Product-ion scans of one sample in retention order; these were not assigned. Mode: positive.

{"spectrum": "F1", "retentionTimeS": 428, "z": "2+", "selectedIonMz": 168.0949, "m_z": [120.0812, 122.0882, 121.0847, 75.0449, 76.0482, 58.0378, 57.0344, 103.0547, 105.0615, 104.0585, 133.0557, 94.0589, 93.0552, 102.0636, 93.0704, 151.0656, 132.0738, 78.9680, 79.0551, 140.0349, 140.0712, 107.8849], "int": [100, 83, 23, 20, 18, 18, 17, 16, 13, 6, 5, 5, 5, 3, 2, 2, 2, 2, 2, 2, 2, 1]}

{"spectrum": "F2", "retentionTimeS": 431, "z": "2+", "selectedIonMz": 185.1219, "m_z": [168.0949, 75.0449, 57.0344, 120.0741, 58.0378, 76.0482, 150.0844, 132.0740, 93.0553, 103.0328, 86.3646, 153.5171, 167.0815, 70.0661, 78.6334, 119.0710, 77.9461, 122.7299, 82.2062, 69.4843, 107.8814, 181.3648], "int": [100, 43, 27, 27, 26, 25, 19, 18, 10, 8, 6, 6, 6, 6, 6, 6, 6, 6, 5, 5, 5, 5]}

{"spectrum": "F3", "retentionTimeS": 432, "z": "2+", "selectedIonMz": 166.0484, "m_z": [120.0812, 103.0548, 93.0705, 131.0493, 79.0550, 91.0548, 149.0599, 107.0497], "int": [100, 18, 3, 3, 2, 2, 2, 1]}

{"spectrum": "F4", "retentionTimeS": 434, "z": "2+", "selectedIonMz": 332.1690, "m_z": [166.0865, 120.0812, 103.0548, 300.3669, 211.1079, 93.0705, 85.8077, 149.0602, 89.9251], "int": [100, 65, 15, 3, 2, 1, 1, 1, 1]}

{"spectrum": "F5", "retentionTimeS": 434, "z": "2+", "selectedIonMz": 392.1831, "m_z": [166.0865, 120.0812, 227.1028, 103.0549, 70.0660, 84.0450, 116.0711, 392.1808, 93.0704, 209.0922, 181.0973, 259.1107, 91.0548, 79.0550], "int": [100, 70, 49, 15, 11, 10, 10, 4, 3, 2, 2, 2, 2, 2]}

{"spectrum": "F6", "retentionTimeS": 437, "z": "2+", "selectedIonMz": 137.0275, "m_z": [110.0354, 119.0356, 94.0406, 82.0407, 55.0300, 67.0300], "int": [100, 91, 51, 25, 15, 7]}

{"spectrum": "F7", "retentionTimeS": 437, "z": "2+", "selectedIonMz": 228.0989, "m_z": [112.0510, 116.0710, 84.0452, 117.0746, 70.0660, 71.0693, 85.0483, 83.0611, 210.0953, 182.1029, 110.0717, 156.0775, 56.0505, 95.0249, 211.0713, 81.0342, 130.0505, 153.1210, 69.0456, 182.1308, 84.0815, 217.0054], "int": [100, 56, 46, 44, 33, 21, 20, 14, 14, 12, 10, 9, 7, 7, 6, 5, 5, 2, 2, 2, 2, 2]}

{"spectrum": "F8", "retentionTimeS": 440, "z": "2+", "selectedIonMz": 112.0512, "m_z": [112.0510, 95.0246, 95.0611, 69.0456, 94.0406, 68.0503, 67.0300, 68.0138, 77.9438, 77.7501, 77.8383, 84.9769, 77.9207, 89.1237, 77.8669, 74.4781, 127.1820, 88.8955, 81.4179, 86.3637, 107.8771, 77.7984], "int": [100, 19, 13, 6, 3, 1, 1, 1, 1, 1, 1, 1, 1, 1, 1, 1, 1, 1, 1, 1, 1, 1]}

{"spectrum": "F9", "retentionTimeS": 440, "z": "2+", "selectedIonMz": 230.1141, "m_z": [213.0871, 70.0660, 71.0693, 84.0451, 230.1137, 195.0769, 169.0610, 143.0901, 74.0608, 142.0866, 140.0705, 58.0660, 167.0818, 114.0667, 56.0504, 60.0817, 185.0926, 96.0815, 97.0847, 111.0558, 212.0924, 68.0504], "int": [100, 70, 37, 34, 26, 26, 21, 19, 17, 13, 12, 11, 8, 8, 7, 7, 7, 6, 6, 6, 5, 4]}

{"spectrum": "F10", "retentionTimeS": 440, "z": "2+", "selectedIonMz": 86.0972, "m_z": [86.0972, 58.0662, 69.0709, 81.8458, 69.1057, 78.4189, 96.2239, 89.7511, 78.3699, 72.0177, 75.0404, 69.0138, 73.8989, 77.8101, 78.4715, 99.2439, 72.0390, 77.9441, 54.3675, 78.7253, 64.4125, 55.1002], "int": [100, 17, 9, 6, 6, 5, 5, 5, 5, 5, 5, 5, 5, 4, 4, 4, 4, 4, 4, 4, 4, 4]}

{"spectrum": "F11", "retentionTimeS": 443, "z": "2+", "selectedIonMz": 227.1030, "m_z": [116.0710, 227.1028, 84.0451, 70.0660, 181.0974, 209.0923, 56.0504, 84.0814, 209.0716], "int": [100, 75, 69, 57, 20, 14, 5, 3, 1]}

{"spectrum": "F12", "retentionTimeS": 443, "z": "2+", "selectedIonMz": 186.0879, "m_z": [186.0878, 128.0709, 169.0609, 82.0659, 87.0559, 84.0452, 55.0551, 168.0637, 140.0823, 122.0607, 158.0930, 141.0665, 168.0784, 115.0507, 85.0406, 69.0459, 138.0555, 72.0453, 140.0710, 84.0816, 70.0660, 150.0551], "int": [100, 37, 21, 12, 7, 5, 4, 4, 4, 4, 3, 3, 2, 2, 1, 1, 1, 1, 1, 1, 1, 1]}

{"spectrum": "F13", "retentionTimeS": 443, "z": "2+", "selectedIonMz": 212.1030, "m_z": [58.0660, 72.0816, 90.0921, 123.0117, 184.1082, 70.0660, 195.0768, 166.0978, 88.0761, 168.0683, 95.0607, 96.0811], "int": [100, 80, 67, 64, 58, 54, 48, 38, 26, 26, 26, 20]}

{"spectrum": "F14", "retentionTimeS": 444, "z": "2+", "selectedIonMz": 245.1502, "m_z": [245.1499, 70.0660, 58.0660, 100.0764, 60.0817, 114.0556, 228.1061, 59.0739, 227.1227, 86.0974], "int": [100, 20, 6, 4, 3, 2, 2, 2, 1, 1]}

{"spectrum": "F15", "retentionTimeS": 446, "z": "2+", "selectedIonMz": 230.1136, "m_z": [213.0871, 84.0451, 70.0659, 195.0765, 169.0609, 71.0692, 140.0706, 74.0608, 230.1131, 185.0925, 111.0557, 167.0819, 143.0901, 142.0863, 56.0504, 58.0659, 112.0762, 68.0502, 60.0817, 96.0814, 114.0665, 96.0450], "int": [100, 33, 31, 25, 22, 15, 15, 15, 12, 8, 7, 7, 7, 5, 5, 5, 5, 3, 3, 2, 2, 1]}

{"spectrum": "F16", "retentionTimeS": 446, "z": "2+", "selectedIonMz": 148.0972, "m_z": [102.0917, 102.0554, 58.0661, 148.0971, 71.0501, 88.0767, 56.0506, 74.0611, 74.0246, 84.0454, 78.4774, 81.9523, 152.5626, 86.0806, 152.5452, 89.5761, 82.2377, 86.8795, 72.0749, 94.4427, 70.6937, 70.0661], "int": [100, 77, 49, 46, 38, 37, 35, 27, 14, 10, 9, 8, 8, 7, 7, 7, 7, 7, 7, 6, 6, 6]}

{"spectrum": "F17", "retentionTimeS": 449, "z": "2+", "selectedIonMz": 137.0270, "m_z": [110.0353, 119.0355, 73.0292, 55.0187, 94.0406, 119.0166, 65.0065, 82.0406, 55.0299, 92.0250], "int": [100, 97, 67, 66, 53, 38, 33, 23, 14, 8]}

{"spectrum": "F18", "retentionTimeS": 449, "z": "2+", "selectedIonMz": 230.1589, "m_z": [230.1584, 213.0872, 84.0451, 70.0660, 169.0612, 195.0768, 74.0609, 71.0693, 140.0710, 185.0919, 143.0900, 167.0813, 111.0561, 56.0505, 58.0660, 142.0871, 112.0763, 68.0504, 60.0817, 81.4729, 77.9448, 97.0846], "int": [100, 52, 18, 16, 12, 12, 9, 8, 8, 5, 5, 4, 4, 3, 3, 2, 2, 1, 1, 1, 1, 1]}

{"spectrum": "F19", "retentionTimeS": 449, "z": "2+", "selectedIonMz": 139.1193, "m_z": [92.1109, 81.0455, 122.0717, 139.1192, 81.1886, 93.0705, 77.6964], "int": [100, 11, 7, 4, 1, 1, 1]}

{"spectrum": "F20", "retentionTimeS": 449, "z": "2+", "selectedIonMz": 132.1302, "m_z": [86.0971], "int": [100]}

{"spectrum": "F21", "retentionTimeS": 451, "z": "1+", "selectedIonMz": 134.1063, "m_z": [86.0971, 88.1036, 87.1003, 88.0980, 107.8793, 78.1102, 78.0960, 78.0683, 78.0737, 134.1079, 77.9431, 131.8520, 78.0442, 58.9361, 93.9346, 93.8659, 77.9886, 78.0794, 78.0499], "int": [100, 28, 18, 4, 3, 3, 3, 3, 3, 3, 2, 2, 2, 2, 2, 2, 2, 2, 2]}

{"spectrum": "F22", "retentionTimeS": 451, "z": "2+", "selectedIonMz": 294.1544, "m_z": [144.1021, 294.1545, 88.0400, 98.0970, 276.1422, 138.0551, 116.1072, 69.0708, 186.0768, 168.0650, 86.0970, 276.1081, 258.1338, 96.0448, 56.0503, 85.0290, 126.0553, 70.0657], "int": [100, 34, 24, 9, 8, 7, 7, 7, 3, 3, 2, 2, 2, 2, 2, 2, 1, 1]}

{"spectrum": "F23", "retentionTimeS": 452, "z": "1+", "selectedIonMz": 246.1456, "m_z": [228.1346, 147.0765, 84.0451, 72.0816, 229.1186, 183.1130, 83.0611, 130.0502, 70.0660, 55.0552, 118.0866, 56.0504, 71.0693, 101.0720, 114.0672, 58.0662, 86.0975, 211.1092, 182.1293, 60.0818, 129.0666, 59.0695], "int": [100, 88, 80, 77, 62, 46, 24, 22, 18, 16, 14, 10, 9, 6, 5, 5, 5, 5, 5, 3, 2, 2]}

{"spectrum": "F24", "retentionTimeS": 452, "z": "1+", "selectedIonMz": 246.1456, "m_z": [228.1346, 147.0766, 72.0816, 84.0452, 229.1186, 183.1129, 83.0612, 130.0502, 118.0864, 70.0658, 55.0553, 114.0672, 71.0696, 101.0720, 182.1300, 211.1092, 56.0506, 86.0976, 58.0664, 138.0921, 85.9411, 58.9361], "int": [100, 86, 74, 64, 60, 45, 23, 22, 16, 13, 12, 7, 7, 7, 7, 7, 6, 6, 5, 2, 2, 2]}

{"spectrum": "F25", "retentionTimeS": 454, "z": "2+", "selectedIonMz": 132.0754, "m_z": [86.0971], "int": [100]}

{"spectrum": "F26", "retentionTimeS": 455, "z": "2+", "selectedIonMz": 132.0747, "m_z": [86.0971], "int": [100]}

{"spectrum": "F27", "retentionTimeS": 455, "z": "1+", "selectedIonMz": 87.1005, "m_z": [87.1003, 78.0939, 74.9132, 78.0638, 70.0739, 78.0802, 78.0862, 74.9435, 77.9961, 78.0354, 68.9487, 58.9345], "int": [100, 13, 10, 10, 9, 9, 9, 9, 9, 9, 8, 8]}

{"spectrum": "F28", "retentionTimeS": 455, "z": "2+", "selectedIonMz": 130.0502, "m_z": [84.0452, 130.0502, 56.0503, 84.0815], "int": [100, 23, 6, 2]}

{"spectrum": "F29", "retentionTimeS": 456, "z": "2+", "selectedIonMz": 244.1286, "m_z": [227.1028, 226.1188, 84.0451, 70.0660, 116.0709, 83.0611, 244.1305, 209.0925, 56.0503, 181.0974, 129.0664, 81.9836, 75.2015, 86.3559, 78.4617, 152.7823, 78.5679, 82.0658, 82.0344, 78.5086, 152.7964, 78.5243], "int": [100, 94, 46, 42, 41, 31, 14, 11, 9, 8, 4, 2, 2, 1, 1, 1, 1, 1, 1, 1, 1, 1]}

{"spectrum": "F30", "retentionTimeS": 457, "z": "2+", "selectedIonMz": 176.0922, "m_z": [176.0926, 158.0815, 98.0607, 116.0711, 129.1050, 84.0452, 140.0707, 112.0763, 130.0871, 70.0660, 56.0504, 55.0188, 94.0659, 141.0551, 159.0644, 95.0504, 80.0504, 81.0341, 111.0813, 134.0807, 54.1262, 77.9440], "int": [100, 53, 41, 32, 27, 23, 17, 11, 10, 9, 7, 3, 3, 3, 3, 3, 3, 3, 3, 3, 2, 2]}

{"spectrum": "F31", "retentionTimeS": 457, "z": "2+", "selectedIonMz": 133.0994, "m_z": [87.1004, 86.0972], "int": [100, 20]}

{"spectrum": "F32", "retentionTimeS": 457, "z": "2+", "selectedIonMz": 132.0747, "m_z": [86.0972], "int": [100]}

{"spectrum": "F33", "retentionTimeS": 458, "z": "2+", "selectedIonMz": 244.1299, "m_z": [227.1028, 226.1189, 84.0451, 116.0710, 70.0659, 83.0612, 244.1318, 56.0504, 209.0921, 181.0977, 78.5113, 129.0660, 82.0420, 75.2088, 78.5161, 85.8158, 89.8502, 85.8101, 132.4650, 85.8996, 94.1833, 82.1187], "int": [100, 84, 37, 34, 30, 24, 11, 7, 7, 6, 3, 3, 2, 1, 1, 1, 1, 1, 1, 1, 1, 1]}

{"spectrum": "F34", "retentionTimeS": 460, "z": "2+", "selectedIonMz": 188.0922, "m_z": [146.0815, 142.0864, 188.0919, 117.0746, 100.0764, 116.0711, 101.0602, 83.0500, 56.0504, 60.0453, 70.0661, 55.0552, 71.0694, 170.0815, 82.0658, 129.0550, 84.0451, 67.0551, 96.2191, 78.6065, 111.0450, 82.1390], "int": [100, 64, 62, 26, 19, 19, 15, 14, 12, 11, 11, 9, 7, 6, 4, 3, 3, 3, 2, 2, 2, 2]}

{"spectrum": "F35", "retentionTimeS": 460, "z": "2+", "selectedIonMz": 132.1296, "m_z": [86.0971, 77.9266, 89.1758, 85.1679, 81.4239, 81.4291], "int": [100, 2, 1, 1, 1, 1]}

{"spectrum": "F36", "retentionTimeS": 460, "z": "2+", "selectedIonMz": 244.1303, "m_z": [227.1028, 226.1188, 84.0451, 70.0660, 116.0710, 83.0612, 244.1312, 209.0919, 56.0504, 181.0970, 129.0663, 152.8090, 85.8875, 58.9344, 86.3607, 107.8764, 70.6946, 82.1151, 85.9049, 78.7181, 72.1695, 82.1102], "int": [100, 73, 38, 35, 34, 20, 11, 9, 5, 5, 2, 2, 2, 1, 1, 1, 1, 1, 1, 1, 1, 1]}

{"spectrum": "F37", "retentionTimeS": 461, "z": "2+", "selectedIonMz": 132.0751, "m_z": [86.0972], "int": [100]}

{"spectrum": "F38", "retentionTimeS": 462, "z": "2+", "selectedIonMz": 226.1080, "m_z": [226.1072, 96.0451, 85.0655, 180.1018, 67.0551, 83.0612, 57.0708, 68.0500, 57.0345, 71.0498], "int": [100, 27, 7, 7, 6, 4, 2, 1, 1, 1]}

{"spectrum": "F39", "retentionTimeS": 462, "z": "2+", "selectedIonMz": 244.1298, "m_z": [227.1028, 226.1189, 116.0710, 84.0451, 70.0660, 83.0612, 244.1279, 209.0924, 181.0973, 56.0505, 129.0660, 77.7666, 107.8740, 77.9397, 77.7913, 180.1002, 121.7765, 77.7493, 77.8168, 86.3580, 85.2434, 81.2895], "int": [100, 70, 40, 38, 31, 19, 10, 9, 8, 6, 2, 2, 2, 2, 2, 2, 1, 1, 1, 1, 1, 1]}

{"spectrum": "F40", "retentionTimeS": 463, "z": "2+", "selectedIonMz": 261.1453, "m_z": [132.1021, 86.0972, 261.1451, 84.0453, 158.1175, 102.0559, 82.0605, 218.8839, 86.3633], "int": [100, 60, 4, 3, 2, 1, 1, 1, 1]}

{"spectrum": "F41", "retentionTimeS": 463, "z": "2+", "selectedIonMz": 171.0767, "m_z": [130.0501, 84.0451, 56.0504, 125.1077, 171.0783, 125.0711, 70.0661, 72.0451, 82.0658, 89.0716], "int": [100, 74, 5, 4, 2, 2, 1, 1, 1, 1]}

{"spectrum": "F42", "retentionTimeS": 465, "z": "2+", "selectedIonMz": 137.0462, "m_z": [137.0460, 110.0353, 119.0356, 94.0405, 73.0292, 55.0187, 82.0407, 55.0299, 119.0166, 78.4941, 65.0063, 94.0271, 85.6787, 96.2290, 70.6989, 98.5835, 109.2180, 78.5150, 85.7180, 78.3314, 109.0040], "int": [100, 8, 7, 5, 2, 2, 2, 2, 1, 1, 1, 1, 1, 1, 1, 1, 1, 1, 1, 1, 1]}

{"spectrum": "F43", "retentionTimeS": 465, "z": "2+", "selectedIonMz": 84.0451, "m_z": [84.0451, 56.0504, 77.9442, 70.6998, 81.6402, 74.7420, 58.9380, 77.9299, 78.0935, 71.6566, 77.9625, 98.0118, 93.5852, 78.0209, 50.3383, 68.7621, 77.9534, 71.6611, 93.5932, 103.8810, 68.8560, 67.8006], "int": [100, 38, 2, 1, 1, 1, 1, 1, 1, 1, 1, 1, 1, 1, 1, 1, 1, 1, 1, 1, 1, 1]}

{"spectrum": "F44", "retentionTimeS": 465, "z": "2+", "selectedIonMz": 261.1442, "m_z": [132.1022, 86.0971, 261.1442, 130.0504, 243.1342, 77.8123], "int": [100, 52, 4, 2, 1, 1]}

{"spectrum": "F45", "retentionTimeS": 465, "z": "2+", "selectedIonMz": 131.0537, "m_z": [85.0484, 131.0537, 84.0451, 57.0536, 56.0503, 85.0848], "int": [100, 29, 28, 5, 3, 2]}

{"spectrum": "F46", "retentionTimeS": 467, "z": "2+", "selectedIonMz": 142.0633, "m_z": [124.0594, 82.0487, 96.0643, 81.0455, 82.0428, 95.0610, 68.0505, 69.0539, 123.0564], "int": [100, 34, 18, 17, 5, 3, 1, 1, 1]}

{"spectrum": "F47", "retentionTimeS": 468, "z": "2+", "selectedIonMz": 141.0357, "m_z": [123.0557, 81.0455, 95.0610, 68.0503], "int": [100, 50, 22, 2]}

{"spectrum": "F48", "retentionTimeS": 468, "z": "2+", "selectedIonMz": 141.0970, "m_z": [123.0557, 81.0455, 95.0610, 68.0503], "int": [100, 51, 22, 2]}

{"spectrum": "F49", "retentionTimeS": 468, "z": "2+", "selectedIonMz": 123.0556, "m_z": [81.0455, 123.0556, 95.0610, 68.0503, 54.0348], "int": [100, 93, 45, 5, 2]}

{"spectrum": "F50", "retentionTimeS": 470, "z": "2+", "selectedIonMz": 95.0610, "m_z": [95.0610, 68.0503, 74.8665, 85.4239, 85.3962, 85.4292, 81.6867, 58.9331, 89.4473, 71.7768, 81.6709, 85.3203, 77.9399, 81.5348, 78.0647, 85.2899, 92.6819, 55.7963, 78.1556, 85.4068, 54.1239, 78.2060], "int": [100, 18, 1, 1, 1, 1, 1, 1, 1, 1, 1, 1, 1, 1, 1, 1, 1, 1, 1, 1, 1, 1]}

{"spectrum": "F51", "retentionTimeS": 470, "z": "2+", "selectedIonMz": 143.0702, "m_z": [125.0614, 81.0455, 123.0557, 143.0709, 95.0611, 82.0486, 83.0523, 97.0679, 83.0460, 96.0642, 68.0504, 82.0431, 97.0615, 85.2033, 77.9392, 77.9531, 107.8724, 81.3358, 77.8393, 98.1598, 131.5354, 77.9485], "int": [100, 75, 68, 61, 29, 19, 13, 8, 5, 4, 4, 3, 2, 2, 2, 2, 1, 1, 1, 1, 1, 1]}

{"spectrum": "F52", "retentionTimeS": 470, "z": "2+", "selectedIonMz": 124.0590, "m_z": [124.0594, 82.0487, 96.0643, 81.0455, 82.0426, 95.0609, 69.0535, 68.0503, 54.0347], "int": [100, 76, 42, 39, 12, 8, 4, 2, 1]}

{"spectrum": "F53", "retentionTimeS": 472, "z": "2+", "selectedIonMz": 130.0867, "m_z": [84.0452, 84.0814, 56.0504, 130.0866], "int": [100, 8, 5, 3]}

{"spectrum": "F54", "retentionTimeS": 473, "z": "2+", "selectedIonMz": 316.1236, "m_z": [281.0871, 171.0291, 68.9980, 57.0344, 263.0764, 75.0449, 161.0449, 316.1272, 207.0498, 189.0393], "int": [100, 49, 12, 11, 9, 3, 3, 2, 1, 1]}

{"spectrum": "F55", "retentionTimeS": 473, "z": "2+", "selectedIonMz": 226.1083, "m_z": [226.1075, 96.0451, 85.0656, 180.1020, 67.0551, 57.0708, 83.0613, 68.0504, 191.0547, 71.0502, 57.0345, 77.8399, 208.0924], "int": [100, 29, 8, 7, 6, 2, 2, 1, 1, 1, 1, 1, 1]}

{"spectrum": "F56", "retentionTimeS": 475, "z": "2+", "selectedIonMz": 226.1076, "m_z": [226.1073, 96.0450, 85.0655, 180.1019, 67.0551, 83.0612, 57.0708, 191.0555, 209.0924, 110.0717, 208.0921, 57.0344, 111.0750, 71.0500, 68.0504], "int": [100, 23, 7, 7, 5, 3, 2, 1, 1, 1, 1, 1, 1, 1, 1]}

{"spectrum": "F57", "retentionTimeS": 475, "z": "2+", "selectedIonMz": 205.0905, "m_z": [187.0798, 205.0904, 84.0452, 85.0484, 143.0535, 131.0538, 130.0501, 115.0590, 68.0503, 69.0537, 142.0500, 188.0707, 114.0554, 169.0693, 141.0743, 113.0792, 95.0692, 159.0851], "int": [100, 23, 17, 16, 15, 11, 8, 7, 7, 6, 6, 5, 5, 5, 4, 3, 2, 2]}

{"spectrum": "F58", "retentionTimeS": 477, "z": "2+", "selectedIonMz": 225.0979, "m_z": [225.0986, 110.0717, 195.0880, 82.0532, 207.0877, 179.0931, 197.1036, 81.0456, 167.0927, 122.0715, 83.0613, 95.0610, 208.0713, 152.0821, 93.0456, 166.0608, 60.0453, 180.0782, 134.0715, 150.0668, 99.0560, 77.8362], "int": [100, 19, 12, 11, 9, 9, 7, 6, 5, 5, 4, 4, 3, 3, 3, 3, 3, 2, 1, 1, 1, 1]}

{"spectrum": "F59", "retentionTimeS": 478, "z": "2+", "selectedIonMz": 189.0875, "m_z": [130.0502, 84.0452, 172.0607, 147.0764, 129.0663, 143.0816, 102.0556, 171.0761, 189.0878, 126.0554, 56.0504, 83.0610, 101.0717, 86.0608, 144.0658], "int": [100, 58, 15, 7, 4, 4, 3, 3, 3, 3, 2, 2, 2, 2, 1]}

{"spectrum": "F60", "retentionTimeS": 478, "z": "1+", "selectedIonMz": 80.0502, "m_z": [80.0503, 53.0395], "int": [100, 2]}

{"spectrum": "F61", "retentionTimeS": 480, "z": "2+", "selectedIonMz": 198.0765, "m_z": [198.0760, 154.0501, 136.0396, 81.0342, 108.0449, 96.0449, 110.0718, 109.0529, 80.0503, 152.0820, 156.0773, 180.0653, 136.0762], "int": [100, 91, 36, 11, 11, 10, 8, 6, 6, 4, 3, 2, 2]}

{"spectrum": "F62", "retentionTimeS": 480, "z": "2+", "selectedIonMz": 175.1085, "m_z": [72.0816, 129.1025, 118.0866, 175.1068, 55.0551, 86.0972, 157.0978, 152.6916, 100.0401, 78.5484, 152.6775, 94.1775, 85.8560, 78.5069, 81.9867, 121.7772, 78.4952, 70.6916, 78.4650, 103.7967, 89.8371, 78.4703], "int": [100, 94, 70, 9, 9, 4, 3, 2, 2, 1, 1, 1, 1, 1, 1, 1, 1, 1, 1, 1, 1, 1]}

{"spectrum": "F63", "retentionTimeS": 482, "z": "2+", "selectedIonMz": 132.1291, "m_z": [86.0972, 69.0708], "int": [100, 14]}

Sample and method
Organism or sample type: Homo sapiens
MS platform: Thermo Q Exactive HF hybrid Orbitrap
Sample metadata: time: infancy; material: feces; clinical group: peanut allergic; allergic infant: Allergic infant; chromatography: HILIC; SeQuant ZIC-pHILIC (150 x 2.1 mm,5um)
Dataset: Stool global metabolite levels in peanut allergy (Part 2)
